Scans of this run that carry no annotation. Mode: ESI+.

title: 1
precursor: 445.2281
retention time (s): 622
m/z	Relative intensity
230.1614	0.14
284.1590	0.14
335.2629	0.15
347.3564	0.18
357.1913	0.14
399.2353	0.34
400.2068	0.14
400.2471	0.22
404.9717	0.17
409.1701	0.19
421.9948	0.20
426.3092	0.12
443.2926	0.80
443.3326	1.00

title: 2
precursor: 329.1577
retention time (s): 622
m/z	Relative intensity
281.8952	0.09
286.9074	0.07
310.3486	0.11
313.2108	0.05
327.1440	0.10
329.1550	1.00

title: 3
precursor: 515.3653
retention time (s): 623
m/z	Relative intensity
128.9490	0.05
168.0706	0.05
304.9354	0.03
337.1657	0.04
351.2224	0.04
383.0093	0.04
411.2704	0.03
469.3145	0.07
512.3376	0.03
512.5162	0.04
512.7650	0.04
513.2121	0.05
513.3387	0.07
513.4514	0.05
513.5023	0.08
515.3577	1.00

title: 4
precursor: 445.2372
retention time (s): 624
m/z	Relative intensity
107.9670	0.09
161.0061	0.06
211.0560	0.06
225.0270	0.06
273.1716	0.06
299.1406	0.07
332.2848	0.06
367.2854	0.05
399.2389	0.10
400.2263	0.04
401.2463	0.05
425.2698	0.06
443.2094	0.05
443.3224	0.23
445.2376	1.00

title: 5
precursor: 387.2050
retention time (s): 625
m/z	Relative intensity
215.0379	0.21
216.9242	0.13
249.1091	0.22
266.1627	0.18
304.9841	0.17
341.1924	0.50
351.1375	0.15
385.2532	1.00

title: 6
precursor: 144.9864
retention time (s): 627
m/z	Relative intensity
106.9863	0.02
121.9660	1.00
123.9555	0.02
131.9613	0.11

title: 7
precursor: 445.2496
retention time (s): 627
m/z	Relative intensity
207.0186	0.29
336.2120	0.26
339.2205	0.24
341.1982	0.82
345.2094	0.33
383.1087	0.35
385.3488	0.21
388.4738	0.18
399.2368	0.61
400.2270	0.17
401.9453	0.25
443.1742	0.20
443.3326	1.00
443.3714	0.34

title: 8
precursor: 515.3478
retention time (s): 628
m/z	Relative intensity
120.0880	0.07
275.8174	0.07
361.2487	0.04
473.2917	0.06
500.2828	0.04
512.4852	0.06
513.3115	0.04
513.4083	0.04
515.3495	1.00

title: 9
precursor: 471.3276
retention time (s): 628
m/z	Relative intensity
107.9680	0.09
147.0836	0.06
147.1178	0.06
154.9892	0.10
349.1561	0.07
353.1622	0.08
405.9622	0.06
429.2939	0.07
431.0075	0.05
468.5096	0.06
468.5565	0.10
469.3679	0.04
469.4250	0.05
471.3289	1.00

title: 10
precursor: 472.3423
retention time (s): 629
m/z	Relative intensity
98.9878	0.56
176.1044	0.19
231.2143	0.28
282.2466	0.30
356.0122	0.32
402.4254	0.30
427.2620	0.20
451.4506	0.24
462.7214	0.23
469.2519	0.23
469.3668	0.18
472.3361	1.00

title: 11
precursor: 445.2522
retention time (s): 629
m/z	Relative intensity
107.9585	0.21
171.0424	0.21
213.0064	0.21
243.1185	0.21
341.1893	0.31
378.9978	0.27
387.2015	0.17
399.2326	0.26
400.2362	0.21
443.0107	0.14
443.2039	0.16
443.2996	1.00

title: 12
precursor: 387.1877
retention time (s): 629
m/z	Relative intensity
90.9723	0.24
126.0284	0.23
158.9691	0.14
161.1327	0.16
207.0153	0.23
237.8767	0.22
251.1291	0.23
283.1468	0.38
301.9195	0.20
318.9934	0.27
341.1958	0.80
347.1581	0.27
385.2125	0.17
385.2589	1.00
385.3305	0.14

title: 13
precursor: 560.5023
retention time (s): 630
m/z	Relative intensity
89.0619	0.46
124.0881	0.40
177.1152	0.40
249.9892	0.56
281.2992	0.58
282.2816	0.42
287.1886	0.42
330.7803	0.40
411.2418	0.50
422.0093	0.58
457.2818	0.44
469.3050	0.40
471.3201	0.40
481.2722	0.84
489.1274	0.64
493.2246	0.50
515.3181	0.52
516.3290	0.86
516.7414	0.40
557.3829	1.00
558.2019	0.70
558.9351	0.54

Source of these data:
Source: Homo sapiens
MS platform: maXis
Study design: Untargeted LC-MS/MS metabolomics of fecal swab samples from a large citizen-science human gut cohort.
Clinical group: unhealthy (not otherwise specified)
Material: feces
Extract: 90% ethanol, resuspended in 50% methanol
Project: AmericanGut3K dataset
